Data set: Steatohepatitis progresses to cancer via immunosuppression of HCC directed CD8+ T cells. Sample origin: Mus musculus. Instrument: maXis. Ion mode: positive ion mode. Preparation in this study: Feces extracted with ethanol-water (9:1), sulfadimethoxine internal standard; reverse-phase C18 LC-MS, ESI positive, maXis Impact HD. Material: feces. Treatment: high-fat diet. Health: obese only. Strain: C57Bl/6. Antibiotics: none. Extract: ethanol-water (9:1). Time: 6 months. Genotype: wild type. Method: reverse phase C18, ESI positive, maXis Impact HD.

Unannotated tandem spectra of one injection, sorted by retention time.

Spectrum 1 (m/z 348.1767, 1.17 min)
#1 348.1784|1000
#2 147.0755|804
#3 243.1318|763
#4 215.1385|454
#5 229.1177|347
#6 173.1297|338
#7 217.0790|328
#8 86.0981|325
#9 330.1604|325
#10 230.1194|224
#11 201.1261|202
#12 244.1387|192
#13 233.1013|186
#14 106.0508|164
#15 189.1234|151
#16 130.0490|148
#17 332.1794|145
#18 175.1021|142
#19 202.1299|142
#20 283.1419|136
#21 338.6628|136
#22 213.0855|132
#23 337.0042|132
#24 187.1441|129
#25 205.1115|129
#26 228.1293|129
#27 231.0996|126
#28 346.6509|126

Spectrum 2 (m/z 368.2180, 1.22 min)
#1 203.1391|1000
#2 132.1040|317
#3 157.1336|115
#4 136.0745|87
#5 86.0969|85
#6 166.0917|74
#7 204.1412|68
#8 217.0806|50
#9 349.1654|50
#10 120.0820|50
#11 121.0852|48
#12 189.0835|44
#13 126.0551|42
#14 157.0792|38
#15 339.2176|38
#16 261.0905|36
#17 247.1102|34
#18 321.2097|32
#19 150.0594|32
#20 182.0596|31
#21 357.2283|31
#22 366.1820|30
#23 222.0418|28
#24 366.1346|28
#25 92.0563|26
#26 158.1398|25
#27 203.2046|25
#28 279.1053|25

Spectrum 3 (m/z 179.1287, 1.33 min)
#1 86.0978|1000
#2 179.1310|860
#3 98.9763|179
#4 156.1265|145
#5 119.0515|140
#6 129.0957|106
#7 84.0845|98
#8 115.0842|79
#9 155.1123|79
#10 132.1031|74
#11 159.9785|74
#12 162.9945|71
#13 160.9980|69
#14 176.0036|69
#15 147.1111|66
#16 161.0994|64
#17 137.0733|61
#18 168.9778|61
#19 170.0608|59
#20 154.9832|54
#21 168.9181|49
#22 130.0873|47
#23 144.0114|42
#24 152.0412|42
#25 83.0628|37
#26 159.9426|37
#27 142.9447|32

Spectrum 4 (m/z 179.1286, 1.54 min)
#1 86.0979|1000
#2 179.1290|737
#3 84.0808|172
#4 129.1041|152
#5 87.1003|89
#6 147.1135|86
#7 132.0831|81
#8 130.0844|79
#9 175.1202|39
#10 159.0912|35
#11 165.1530|33
#12 128.0692|32
#13 119.0491|30
#14 156.0785|27
#15 116.0625|26
#16 99.0881|23
#17 155.0589|22
#18 170.0657|22
#19 143.0741|20

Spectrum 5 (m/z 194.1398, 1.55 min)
#1 86.0977|1000
#2 194.1404|975
#3 175.1188|543
#4 135.0431|206
#5 129.1033|194
#6 130.0904|129
#7 159.0926|125
#8 186.1208|120
#9 147.1115|119
#10 167.0998|112
#11 87.1042|82
#12 110.0726|79
#13 84.0806|77
#14 158.0943|76
#15 153.9777|72
#16 171.9869|62
#17 173.0512|62
#18 140.0915|57
#19 192.1308|55
#20 104.0549|53
#21 164.9830|53
#22 132.0993|51
#23 142.0671|51
#24 185.1652|51
#25 178.1230|50
#26 114.9471|46
#27 132.0784|44
#28 166.0141|44

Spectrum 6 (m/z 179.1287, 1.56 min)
#1 179.1289|1000
#2 86.0973|792
#3 147.1137|163
#4 84.0820|129
#5 129.1022|90
#6 130.0876|75
#7 87.1007|75
#8 101.1088|48
#9 132.0822|47
#10 132.0988|22
#11 99.8608|21
#12 172.0829|20
#13 84.9995|19
#14 157.9695|18
#15 119.0516|18
#16 141.0479|18
#17 173.0924|17

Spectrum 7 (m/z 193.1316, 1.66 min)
#1 86.0975|1000
#2 175.1176|468
#3 193.1299|441
#4 187.0982|98
#5 84.0838|76
#6 135.0408|68
#7 170.1325|68
#8 185.1047|67
#9 159.0903|54
#10 110.0698|52
#11 151.1220|51
#12 160.8244|50
#13 140.0831|47
#14 132.9554|45
#15 170.0596|44
#16 164.9991|40
#17 112.0826|39
#18 167.0626|38
#19 116.0687|37
#20 164.9831|37
#21 174.0242|37
#22 139.9818|36
#23 163.0495|36
#24 82.0576|34
#25 137.0928|34
#26 156.0820|34
#27 164.0290|34
#28 167.0898|34

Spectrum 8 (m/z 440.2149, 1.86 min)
#1 355.1616|1000
#2 355.6622|367
#3 171.1117|318
#4 440.2137|254
#5 143.1177|166
#6 217.1170|130
#7 356.1534|111
#8 110.0720|75
#9 227.1015|58
#10 221.1036|57
#11 199.1082|56
#12 267.1101|42
#13 396.1536|38
#14 188.0711|37
#15 390.6779|32
#16 378.1436|28
#17 172.1187|26
#18 156.0747|25
#19 397.1550|23
#20 424.1490|22
#21 205.0964|22
#22 438.2035|22
#23 235.1197|22
#24 249.0965|21
#25 120.0829|20
#26 354.1760|20

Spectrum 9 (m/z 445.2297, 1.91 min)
#1 217.1183|1000
#2 215.1397|452
#3 445.2301|432
#4 203.1024|141
#5 201.1217|125
#6 218.1211|123
#7 86.0977|72
#8 187.1077|54
#9 229.1174|54
#10 216.1433|53
#11 247.1120|52
#12 357.1765|45
#13 216.0968|44
#14 443.2036|42
#15 227.1027|42
#16 443.2396|42
#17 183.1145|40
#18 332.1472|38
#19 230.1127|36
#20 231.0968|35
#21 157.1344|32
#22 244.0966|29
#23 245.1151|28
#24 199.0977|27
#25 173.1284|25
#26 428.2392|25
#27 120.0646|24
#28 120.0785|24

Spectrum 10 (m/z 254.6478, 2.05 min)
#1 157.1332|1000
#2 86.0973|565
#3 185.1277|330
#4 227.1143|280
#5 235.1186|250
#6 110.0715|199
#7 166.0602|136
#8 158.1360|105
#9 228.1157|70
#10 237.0950|60
#11 236.1218|56
#12 207.1233|53
#13 87.1003|40
#14 186.1302|40
#15 156.0789|38
#16 162.1016|37
#17 253.1253|33
#18 136.0753|33
#19 209.1006|33
#20 84.0822|31
#21 88.0413|29
#22 120.0808|29
#23 147.1134|25
#24 201.1235|25
#25 253.0851|25

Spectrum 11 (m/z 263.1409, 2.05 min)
#1 263.1409|1000
#2 86.0975|787
#3 150.0584|206
#4 120.0813|79
#5 87.1034|48
#6 104.0532|45
#7 217.1399|44
#8 129.1014|37
#9 147.1126|31
#10 136.0739|28
#11 133.0328|25
#12 169.1321|23
#13 197.1264|17
#14 84.0815|16

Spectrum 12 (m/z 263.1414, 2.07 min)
#1 263.1408|1000
#2 86.0977|916
#3 150.0579|259
#4 120.0799|141
#5 87.1007|66
#6 133.0336|45
#7 104.0526|45
#8 217.1379|40
#9 169.1334|38
#10 147.1123|31
#11 130.0906|30
#12 246.1778|29
#13 121.0854|25
#14 115.0893|24
#15 130.0499|22
#16 175.1181|21
#17 129.1022|20
#18 215.1424|20
#19 116.0714|18

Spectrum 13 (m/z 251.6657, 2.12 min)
#1 86.0976|1000
#2 147.1122|345
#3 130.0862|215
#4 175.1210|149
#5 129.1036|131
#6 215.1391|130
#7 243.1311|115
#8 87.1003|105
#9 129.0654|84
#10 199.1821|77
#11 136.0787|74
#12 120.0828|72
#13 197.1303|64
#14 131.0930|55
#15 166.0583|55
#16 160.0768|52
#17 84.0431|50
#18 235.1154|49
#19 158.0907|48
#20 217.1301|47
#21 242.1400|47
#22 110.0702|45
#23 243.1667|45
#24 84.0817|43
#25 143.1201|39
#26 235.1384|39
#27 132.0981|35
#28 170.1189|34

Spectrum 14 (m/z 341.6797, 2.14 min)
#1 341.6799|1000
#2 86.0972|847
#3 110.0717|253
#4 324.1294|126
#5 306.1190|97
#6 318.6785|80
#7 171.1119|76
#8 87.1003|75
#9 267.1084|63
#10 319.1713|55
#11 252.1062|54
#12 249.0974|45
#13 132.1022|41
#14 116.0713|39
#15 200.1373|37
#16 221.1059|35
#17 296.1307|32
#18 159.0764|32
#19 246.1420|31
#20 340.1785|31
#21 185.0899|30
#22 213.0874|29
#23 120.0803|28
#24 129.1035|28
#25 229.1186|28
#26 253.0919|28
#27 175.1179|27
#28 136.0749|25

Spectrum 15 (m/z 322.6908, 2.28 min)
#1 86.0979|1000
#2 229.1179|457
#3 201.1234|403
#4 322.6912|312
#5 303.1766|255
#6 158.0929|164
#7 232.1380|140
#8 175.1183|122
#9 215.1186|105
#10 120.0823|86
#11 230.1197|85
#12 116.0706|80
#13 136.0743|70
#14 209.1313|58
#15 304.1795|56
#16 172.1095|52
#17 286.1468|49
#18 147.1120|45
#19 173.0899|44
#20 112.0873|43
#21 143.1183|42
#22 157.1351|40
#23 321.1720|39
#24 185.1273|36
#25 183.1111|35
#26 130.0895|34
#27 87.0994|33
#28 84.0835|33

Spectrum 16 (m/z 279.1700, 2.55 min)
#1 86.0974|1000
#2 279.1689|839
#3 120.0818|235
#4 166.0858|128
#5 262.1423|68
#6 87.0991|63
#7 129.1024|38
#8 233.1650|31
#9 143.1209|23
#10 262.0986|22

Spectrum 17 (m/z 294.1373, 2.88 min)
#1 294.1340|1000
#2 276.1294|633
#3 230.1230|600
#4 258.1187|595
#5 122.0267|490
#6 292.1193|371
#7 187.0798|338
#8 175.1107|329
#9 117.0684|319
#10 276.0859|310
#11 120.0795|300
#12 76.0261|281
#13 99.0807|262
#14 137.0959|262
#15 116.0723|229
#16 217.1497|229
#17 157.0660|224
#18 167.9964|224
#19 274.1131|224
#20 173.9263|219
#21 102.0355|209
#22 124.0213|209
#23 181.0847|205
#24 141.0756|200
#25 277.1376|200
#26 247.0989|195
#27 234.1734|190
#28 260.1119|186

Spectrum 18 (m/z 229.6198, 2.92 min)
#1 185.0961|1000
#2 176.0906|734
#3 162.0948|604
#4 144.0821|597
#5 153.0867|586
#6 139.0902|414
#7 131.0738|209
#8 207.1129|183
#9 132.0790|166
#10 140.0855|162
#11 160.1175|147
#12 158.1001|137
#13 84.0835|126
#14 187.0290|122
#15 217.1745|122
#16 133.0652|119
#17 135.1031|115
#18 145.0768|115
#19 162.0484|115
#20 186.0919|115
#21 87.0511|112
#22 150.1013|112
#23 98.0494|108
#24 139.0688|108
#25 166.0668|108
#26 157.1353|101
#27 110.0476|97
#28 148.1102|97

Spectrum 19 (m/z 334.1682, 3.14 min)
#1 334.1664|1000
#2 123.1163|101
#3 86.0992|99
#4 116.0697|89
#5 288.1583|85
#6 84.0826|80
#7 122.0264|74
#8 332.2650|74
#9 290.0791|72
#10 135.1167|67
#11 202.1112|67
#12 230.0847|66
#13 197.1536|64
#14 316.1771|60
#15 195.1377|58
#16 320.1866|57
#17 315.1740|54
#18 149.1061|53
#19 156.0486|53
#20 224.1103|53
#21 130.0813|51
#22 189.1014|51
#23 120.0144|50
#24 176.9672|50
#25 228.0260|50
#26 164.0231|48
#27 174.1031|48
#28 269.1320|48

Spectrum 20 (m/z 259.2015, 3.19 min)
#1 160.1331|1000
#2 259.2046|973
#3 86.0977|413
#4 146.1183|170
#5 185.1624|170
#6 249.0862|78
#7 213.1648|74
#8 243.1256|72
#9 248.0843|72
#10 120.0123|70
#11 173.9165|65
#12 173.1188|63
#13 252.0748|63
#14 172.0736|57
#15 180.1046|57
#16 104.0524|55
#17 226.0816|55
#18 84.0391|53
#19 158.1538|53
#20 123.0794|51
#21 227.1046|51
#22 115.0539|50
#23 116.9858|50
#24 120.0784|50
#25 147.1168|50
#26 172.0058|50
#27 257.0892|50
#28 104.1061|48

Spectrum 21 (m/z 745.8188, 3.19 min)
#1 745.8257|1000
#2 136.0740|419
#3 216.1007|304
#4 120.0820|279
#5 215.1346|267
#6 230.1143|255
#7 742.3699|250
#8 173.1280|248
#9 86.0974|244
#10 217.0993|239
#11 229.1184|234
#12 660.3914|229
#13 743.3460|220
#14 227.1011|183
#15 742.4107|183
#16 743.4286|180
#17 251.0479|169
#18 219.1440|157
#19 217.1224|152
#20 201.1163|150
#21 496.2474|150
#22 744.2830|150
#23 200.1418|148
#24 291.1911|145
#25 340.1357|138
#26 245.1314|134
#27 247.1134|134
#28 356.1947|134

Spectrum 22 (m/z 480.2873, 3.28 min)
#1 227.1743|1000
#2 199.1806|813
#3 86.0976|748
#4 477.3073|566
#5 284.1241|446
#6 477.8098|372
#7 155.0814|346
#8 340.2589|344
#9 397.2097|203
#10 480.2898|169
#11 185.1628|165
#12 364.2221|159
#13 228.1782|146
#14 213.1583|139
#15 478.3101|136
#16 307.6804|110
#17 364.7247|105
#18 218.1506|101
#19 127.0864|98
#20 369.2104|91
#21 341.2613|84
#22 200.1808|81
#23 215.1384|72
#24 147.1116|69
#25 256.1255|66
#26 331.2329|65
#27 440.2504|63
#28 468.2412|62

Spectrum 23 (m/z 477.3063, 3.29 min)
#1 227.1748|1000
#2 477.3046|953
#3 199.1796|803
#4 86.0977|711
#5 340.2591|496
#6 284.1242|306
#7 364.2207|302
#8 397.2063|198
#9 155.0802|161
#10 228.1775|157
#11 475.2942|121
#12 364.7231|106
#13 229.1531|98
#14 307.6758|98
#15 185.1656|91
#16 341.2563|88
#17 331.2339|82
#18 120.0823|81
#19 215.1397|77
#20 218.1464|75
#21 468.2435|73
#22 308.1849|72
#23 87.0989|71
#24 285.1250|71
#25 440.2477|71
#26 147.1118|70
#27 249.1274|69
#28 187.0743|60

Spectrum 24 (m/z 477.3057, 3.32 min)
#1 477.3047|1000
#2 227.1768|858
#3 86.0977|843
#4 199.1817|790
#5 475.2942|418
#6 364.2187|406
#7 215.1376|382
#8 284.1265|256
#9 263.1361|252
#10 229.1521|249
#11 340.2595|219
#12 474.2777|210
#13 155.0814|188
#14 120.0847|153
#15 116.0714|144
#16 307.6776|124
#17 328.1247|124
#18 475.2501|116
#19 130.0858|113
#20 158.0590|111
#21 185.1272|111
#22 468.2462|108
#23 360.2365|104
#24 434.2639|104
#25 200.1802|103
#26 316.1591|99
#27 130.0510|98
#28 216.1378|98

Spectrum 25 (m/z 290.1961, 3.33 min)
#1 290.1982|1000
#2 184.1347|446
#3 254.1712|143
#4 166.1252|141
#5 86.1004|130
#6 182.1515|100
#7 163.1138|92
#8 212.1628|85
#9 81.0739|70
#10 230.1770|61
#11 185.1355|53
#12 244.1507|49
#13 88.0402|48
#14 251.2093|48
#15 270.0743|48
#16 233.1535|47
#17 199.1407|45
#18 259.1650|45
#19 121.1000|44
#20 145.1025|44
#21 209.1249|44
#22 285.6866|41
#23 288.1443|40
#24 123.1117|39
#25 227.1306|39
#26 268.0692|39
#27 272.1866|39
#28 180.1407|38

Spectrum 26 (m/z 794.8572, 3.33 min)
#1 794.8606|1000
#2 130.0651|579
#3 159.0922|450
#4 791.4268|447
#5 234.1312|414
#6 476.2099|388
#7 86.0983|346
#8 331.1492|307
#9 792.3752|288
#10 729.8058|272
#11 729.3130|269
#12 235.1150|262
#13 247.1335|246
#14 260.1618|243
#15 713.2953|243
#16 136.0766|236
#17 792.4263|236
#18 685.3439|233
#19 215.1355|230
#20 286.1254|227
#21 431.1999|210
#22 185.0932|207
#23 361.1642|207
#24 230.0822|188
#25 731.3185|188
#26 327.1238|184
#27 695.2899|181
#28 256.1723|178

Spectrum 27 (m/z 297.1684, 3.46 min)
#1 297.1703|1000
#2 251.1702|141
#3 86.0979|124
#4 156.0924|85
#5 110.0719|81
#6 239.2384|78
#7 129.1041|72
#8 284.8032|72
#9 93.0682|66
#10 173.1320|66
#11 206.1350|66
#12 87.0448|64
#13 192.1043|64
#14 207.0125|62
#15 88.8632|60
#16 132.0810|60
#17 112.1132|58
#18 132.1001|58
#19 141.1309|58
#20 291.7657|58
#21 123.0772|56
#22 165.1277|54
#23 215.9959|54
#24 273.1200|54
#25 276.1172|54
#26 279.1094|54
#27 295.2171|54
#28 130.0709|52

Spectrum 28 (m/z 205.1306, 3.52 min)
#1 205.1297|1000
#2 178.1245|436
#3 196.1257|171
#4 121.9680|131
#5 182.0734|109
#6 194.0697|109
#7 131.0857|102
#8 98.9786|98
#9 156.0531|98
#10 181.9951|84
#11 200.0070|84
#12 186.0263|80
#13 164.0265|69
#14 169.1250|62
#15 145.0096|58
#16 189.0617|47

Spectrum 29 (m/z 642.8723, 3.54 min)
#1 642.8692|1000
#2 212.1042|153
#3 641.3691|151
#4 229.1534|144
#5 272.1723|139
#6 211.1497|138
#7 295.1406|138
#8 120.0822|128
#9 641.2993|122
#10 183.1477|108
#11 426.2401|100
#12 640.8458|100
#13 175.1204|96
#14 187.1457|87
#15 294.1719|82
#16 255.1471|76
#17 136.0751|73
#18 278.1141|70
#19 429.2207|66
#20 215.1378|63
#21 267.1348|60
#22 557.7683|60
#23 640.3287|60
#24 116.0697|59
#25 639.9311|59
#26 195.0807|58
#27 572.2782|58
#28 234.0906|57

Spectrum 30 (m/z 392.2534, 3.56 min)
#1 120.0819|1000
#2 261.1573|929
#3 233.1633|886
#4 293.2108|606
#5 392.2523|591
#6 86.0975|563
#7 213.1221|373
#8 311.2174|269
#9 245.1897|261
#10 136.0739|228
#11 227.1768|218
#12 112.1111|178
#13 390.2801|175
#14 279.1673|165
#15 376.1816|162
#16 372.2391|160
#17 84.0841|157
#18 234.1673|152
#19 119.0930|150
#20 317.1962|147
#21 248.1509|140
#22 185.1037|137
#23 373.1779|135
#24 390.1940|135
#25 132.0997|127
#26 151.1115|127
#27 339.1364|127
#28 325.1321|124

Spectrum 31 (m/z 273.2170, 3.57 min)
#1 160.1326|1000
#2 273.2205|653
#3 86.0977|650
#4 255.1704|196
#5 262.1087|142
#6 161.1306|116
#7 261.1150|99
#8 112.0470|91
#9 141.0744|89
#10 200.1555|86
#11 203.1011|83
#12 111.0760|81
#13 117.0495|81
#14 166.0338|81
#15 168.1329|81
#16 228.0265|81
#17 256.1480|81
#18 154.0466|78
#19 199.1763|73
#20 249.1185|73
#21 253.1760|73
#22 192.1331|70
#23 208.0531|70
#24 245.1022|70
#25 171.1865|67
#26 252.1476|65
#27 260.0677|65
#28 203.1450|59

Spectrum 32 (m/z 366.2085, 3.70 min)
#1 364.2644|1000
#2 305.1684|887
#3 347.1545|839
#4 120.0622|806
#5 216.1418|806
#6 135.0848|790
#7 276.1273|774
#8 187.1422|758
#9 211.0225|742
#10 311.2191|726
#11 280.1922|709
#12 157.9437|677
#13 151.1119|661
#14 118.0877|645
#15 293.2129|645
#16 343.0849|613
#17 130.8432|597
#18 349.1917|597
#19 133.0665|548
#20 111.0441|516
#21 116.0725|516
#22 158.0912|516
#23 217.1617|516
#24 346.2466|516
#25 350.1310|516
#26 353.6728|516
#27 159.0285|500
#28 287.1671|500

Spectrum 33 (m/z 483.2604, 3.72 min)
#1 129.1019|1000
#2 147.1115|942
#3 110.0728|935
#4 120.0797|935
#5 86.0969|890
#6 480.2162|861
#7 481.2508|825
#8 261.1581|635
#9 104.0543|591
#10 481.3203|555
#11 480.2802|533
#12 162.0937|518
#13 263.1382|518
#14 215.1366|504
#15 369.2057|453
#16 475.2269|453
#17 101.0726|445
#18 436.2813|438
#19 229.1537|431
#20 381.1692|409
#21 156.0770|394
#22 261.0746|394
#23 176.1430|387
#24 475.8476|372
#25 476.2597|365
#26 204.0699|358
#27 438.2881|358
#28 480.7707|358

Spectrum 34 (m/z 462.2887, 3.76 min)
#1 150.0594|1000
#2 462.2859|219
#3 133.0307|127
#4 120.0823|119
#5 215.1189|88
#6 152.0551|82
#7 460.2862|76
#8 189.1134|74
#9 332.1997|73
#10 325.2021|61
#11 187.0917|59
#12 229.1510|56
#13 233.1574|53
#14 460.7434|52
#15 358.7298|49
#16 449.2567|49
#17 460.2339|49
#18 266.0118|48
#19 447.2192|47
#20 370.8292|46
#21 157.1316|45
#22 211.1343|45
#23 261.1700|45
#24 243.1075|44
#25 116.0714|43
#26 151.0563|43
#27 382.2718|43
#28 84.0431|42

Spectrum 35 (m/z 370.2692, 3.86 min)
#1 370.2670|1000
#2 253.1914|673
#3 225.1945|512
#4 257.1865|367
#5 368.1509|355
#6 112.1133|294
#7 135.1158|286
#8 211.1457|282
#9 160.1358|254
#10 351.2316|234
#11 368.2029|210
#12 177.0659|194
#13 212.1393|181
#14 262.1306|177
#15 318.0918|173
#16 149.1335|169
#17 309.1330|169
#18 98.0597|165
#19 207.1113|165
#20 86.0977|161
#21 260.1840|161
#22 183.1448|153
#23 188.0756|153
#24 273.1883|153
#25 144.9812|149
#26 167.1197|145
#27 270.1268|145
#28 368.2351|145

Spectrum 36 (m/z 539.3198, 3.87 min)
#1 539.3197|1000
#2 537.3834|335
#3 201.1226|309
#4 120.0815|305
#5 150.0584|301
#6 229.1555|297
#7 147.1149|292
#8 167.0902|292
#9 195.0932|288
#10 86.0968|284
#11 102.0557|275
#12 536.2900|267
#13 537.2414|267
#14 110.0708|263
#15 537.2033|250
#16 130.0672|242
#17 205.0943|242
#18 310.2066|242
#19 229.1379|237
#20 333.1710|233
#21 507.4879|229
#22 537.2806|229
#23 439.2752|225
#24 136.0810|220
#25 251.1342|220
#26 488.8017|216
#27 533.2317|216
#28 103.0586|208

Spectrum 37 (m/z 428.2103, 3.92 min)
#1 146.0269|1000
#2 428.2094|304
#3 100.0202|90
#4 147.0303|44
#5 204.0656|43
#6 148.0215|39
#7 84.0834|28
#8 346.2121|25
#9 117.0723|24
#10 86.1000|22
#11 396.2346|22

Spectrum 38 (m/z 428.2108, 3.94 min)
#1 146.0275|1000
#2 428.2117|562
#3 100.0230|120
#4 148.0216|114
#5 410.2007|98
#6 426.2068|77
#7 426.2523|75
#8 116.0733|60
#9 333.2070|58
#10 349.2021|57
#11 193.1201|55
#12 147.0276|54
#13 414.2557|54
#14 293.2082|53
#15 166.0875|50
#16 393.1879|50
#17 184.1339|49
#18 347.1801|49
#19 396.2647|48
#20 332.1830|47
#21 169.1044|46
#22 409.2729|46
#23 180.0795|45
#24 394.7231|44
#25 419.2603|44
#26 425.2745|44
#27 410.2732|43
#28 136.0753|41

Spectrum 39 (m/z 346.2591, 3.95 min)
#1 346.2568|1000
#2 230.1206|191
#3 202.1240|187
#4 232.1545|116
#5 173.1160|94
#6 160.1365|71
#7 196.1320|68
#8 214.1447|62
#9 142.1201|58
#10 155.1089|52
#11 211.1353|47
#12 310.2414|37
#13 177.1229|35
#14 231.1154|34
#15 291.1957|34
#16 284.0920|31
#17 130.1207|26
#18 177.0936|26
#19 212.1442|26
#20 94.0748|26
#21 328.2557|26
#22 211.0889|25
#23 275.1949|25
#24 338.1546|25
#25 260.1135|24
#26 230.0887|23
#27 293.2062|23
#28 228.1158|23

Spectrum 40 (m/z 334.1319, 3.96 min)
#1 164.0359|1000
#2 316.1199|562
#3 122.0270|390
#4 265.1783|361
#5 323.1351|290
#6 135.0799|230
#7 274.1163|227
#8 327.1587|219
#9 84.0475|204
#10 228.1037|201
#11 266.1678|197
#12 193.1614|178
#13 118.0329|160
#14 99.0414|152
#15 279.1577|152
#16 211.1833|149
#17 171.1018|141
#18 173.1239|141
#19 200.1229|141
#20 203.0742|138
#21 317.2124|138
#22 127.0847|134
#23 257.1736|134
#24 153.0897|130
#25 254.0908|130
#26 311.1349|130
#27 111.1208|126
#28 172.1303|126

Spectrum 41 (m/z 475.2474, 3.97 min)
#1 475.2477|1000
#2 451.1640|172
#3 130.0506|113
#4 253.1441|102
#5 433.1620|65
#6 314.2271|63
#7 473.2832|62
#8 85.0305|59
#9 298.2049|58
#10 452.1689|56
#11 164.0390|52
#12 130.0862|49
#13 351.1843|44
#14 300.1357|39
#15 211.1437|38
#16 255.1449|38
#17 333.1747|38
#18 123.1161|37
#19 472.2546|37
#20 122.0302|36
#21 394.2306|36
#22 247.0990|34
#23 217.1398|33
#24 120.0765|29
#25 279.1639|29
#26 295.2243|29
#27 151.1133|28
#28 256.1514|27

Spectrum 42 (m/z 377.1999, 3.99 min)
#1 277.2156|1000
#2 295.2281|734
#3 99.0800|340
#4 151.1109|340
#5 171.0976|268
#6 179.1453|252
#7 278.2222|239
#8 375.2037|233
#9 296.2234|224
#10 81.0710|203
#11 260.2075|195
#12 93.0696|182
#13 125.0953|168
#14 207.1369|168
#15 95.0868|166
#16 189.1113|162
#17 147.1161|161
#18 100.0831|151
#19 137.0989|149
#20 163.1158|132
#21 259.1818|126
#22 158.0798|113
#23 145.0650|109
#24 177.1046|103
#25 358.2816|101
#26 135.1187|99
#27 131.0845|98
#28 253.1713|98

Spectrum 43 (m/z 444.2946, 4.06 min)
#1 444.2955|1000
#2 442.2603|114
#3 346.2552|109
#4 99.0804|105
#5 442.2867|91
#6 123.0787|70
#7 442.1871|64
#8 442.2240|61
#9 132.1024|57
#10 133.0851|56
#11 219.1514|54
#12 349.2067|50
#13 85.0281|49
#14 249.0930|48
#15 328.1869|47
#16 364.2681|47
#17 109.0992|46
#18 291.1869|46
#19 352.2406|44
#20 353.2452|44
#21 430.2395|43
#22 146.0281|42
#23 309.2082|42
#24 239.1181|41
#25 294.1230|41
#26 223.1367|40
#27 410.2352|39
#28 113.0930|38

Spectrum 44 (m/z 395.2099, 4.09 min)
#1 277.2141|1000
#2 189.1126|584
#3 125.0938|422
#4 295.2228|281
#5 134.0984|268
#6 170.1182|262
#7 246.1378|262
#8 275.2051|243
#9 173.0998|214
#10 283.1211|185
#11 259.2054|182
#12 193.1240|179
#13 133.1003|172
#14 171.0995|169
#15 393.2235|169
#16 267.1316|163
#17 379.2803|163
#18 190.1113|153
#19 272.1739|153
#20 229.1600|147
#21 178.0925|144
#22 145.0798|141
#23 164.1161|141
#24 293.2129|137
#25 318.2156|137
#26 116.0731|134
#27 148.0597|128
#28 188.1198|128

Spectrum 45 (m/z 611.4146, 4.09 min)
#1 215.1391|1000
#2 611.4222|788
#3 86.0999|441
#4 609.2625|418
#5 369.2893|308
#6 284.1955|294
#7 609.3234|260
#8 397.2839|220
#9 609.3629|206
#10 256.1446|195
#11 199.1752|189
#12 328.2171|164
#13 608.2913|164
#14 217.1396|158
#15 596.2912|147
#16 609.5635|144
#17 257.1762|141
#18 532.3283|141
#19 398.2842|138
#20 609.8142|136
#21 159.0903|130
#22 235.1104|127
#23 136.0742|124
#24 358.6690|124
#25 381.1385|124
#26 593.3013|121
#27 224.1144|119
#28 441.3044|119

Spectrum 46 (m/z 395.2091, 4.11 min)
#1 277.2151|1000
#2 295.2296|858
#3 393.2221|858
#4 246.1399|808
#5 134.0991|792
#6 375.1832|775
#7 341.2102|708
#8 189.1201|600
#9 107.0838|483
#10 170.1146|483
#11 278.2215|483
#12 293.2114|450
#13 393.1773|442
#14 257.1870|425
#15 377.2083|383
#16 389.2732|375
#17 376.1911|350
#18 162.0945|333
#19 185.1312|333
#20 261.0591|333
#21 111.0344|317
#22 125.0948|317
#23 193.1314|317
#24 206.1581|308
#25 286.3150|308
#26 296.1012|308
#27 214.1532|300
#28 376.2570|300

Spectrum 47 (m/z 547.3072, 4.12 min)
#1 547.3000|1000
#2 211.1288|152
#3 545.3055|133
#4 544.3120|128
#5 85.0268|122
#6 120.0822|117
#7 414.2353|115
#8 527.0004|113
#9 530.2337|113
#10 530.3177|107
#11 315.1941|103
#12 432.2398|103
#13 545.2410|103
#14 109.1004|102
#15 163.1120|100
#16 464.2902|100
#17 527.2610|98
#18 164.0403|97
#19 507.2007|92
#20 351.1834|90
#21 261.1533|88
#22 472.2281|88
#23 466.3107|87
#24 193.0939|82
#25 445.2021|82
#26 144.0990|80
#27 348.2150|78
#28 454.2103|78

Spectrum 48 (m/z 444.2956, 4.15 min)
#1 444.2949|1000
#2 346.2587|170
#3 99.0792|126
#4 295.1642|94
#5 272.1783|80
#6 442.2387|75
#7 407.2150|69
#8 369.2193|65
#9 86.0952|64
#10 183.1347|64
#11 251.0847|63
#12 255.1691|63
#13 170.1115|61
#14 155.1061|60
#15 277.1873|60
#16 138.0906|59
#17 221.1563|59
#18 223.1738|59
#19 189.1226|58
#20 442.2055|58
#21 349.1937|56
#22 389.2648|56
#23 139.1137|55
#24 298.2263|55
#25 175.1104|54
#26 123.0308|53
#27 219.1728|53
#28 221.1208|53

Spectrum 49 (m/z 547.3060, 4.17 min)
#1 547.3060|1000
#2 545.2866|44
#3 205.1592|40
#4 85.0297|38
#5 144.0996|35
#6 122.0285|31
#7 130.0868|27
#8 386.2915|27
#9 157.0517|24
#10 123.0841|20
#11 81.0725|19
#12 163.1479|18
#13 505.3082|18
#14 216.1241|18
#15 281.1525|18
#16 387.2285|17
#17 229.1562|16
#18 544.3479|16
#19 211.1384|15
#20 545.2139|15
#21 164.0384|15
#22 276.1317|15
#23 312.9972|15
#24 130.0509|14
#25 152.0968|14
#26 509.2928|14
#27 529.2603|14
#28 121.0840|14

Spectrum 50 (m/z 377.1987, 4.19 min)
#1 209.1168|1000
#2 277.2192|690
#3 227.1247|579
#4 163.1119|474
#5 277.1383|460
#6 173.0959|428
#7 357.1861|380
#8 99.0820|362
#9 295.2225|334
#10 278.2175|265
#11 111.0436|254
#12 375.2116|230
#13 181.1201|219
#14 131.0830|195
#15 81.0690|192
#16 191.1103|188
#17 119.0914|178
#18 149.0977|171
#19 341.2090|171
#20 173.1353|167
#21 151.1060|164
#22 99.0455|160
#23 161.1291|160
#24 193.0665|160
#25 329.1885|160
#26 109.1040|150
#27 259.2048|150
#28 189.1109|143

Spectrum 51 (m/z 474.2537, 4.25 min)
#1 474.2505|1000
#2 351.1847|208
#3 472.2383|185
#4 454.2337|171
#5 119.0872|153
#6 472.2899|140
#7 91.0570|138
#8 197.1354|138
#9 333.1752|127
#10 451.1707|127
#11 453.2974|124
#12 456.2449|124
#13 472.5570|120
#14 186.0572|118
#15 369.1914|118
#16 162.0590|111
#17 293.2096|106
#18 471.3167|106
#19 175.1135|104
#20 410.1944|101
#21 458.2386|92
#22 349.1721|90
#23 86.0987|83
#24 131.0860|83
#25 471.3465|83
#26 155.0903|81
#27 208.1207|81
#28 166.1216|79
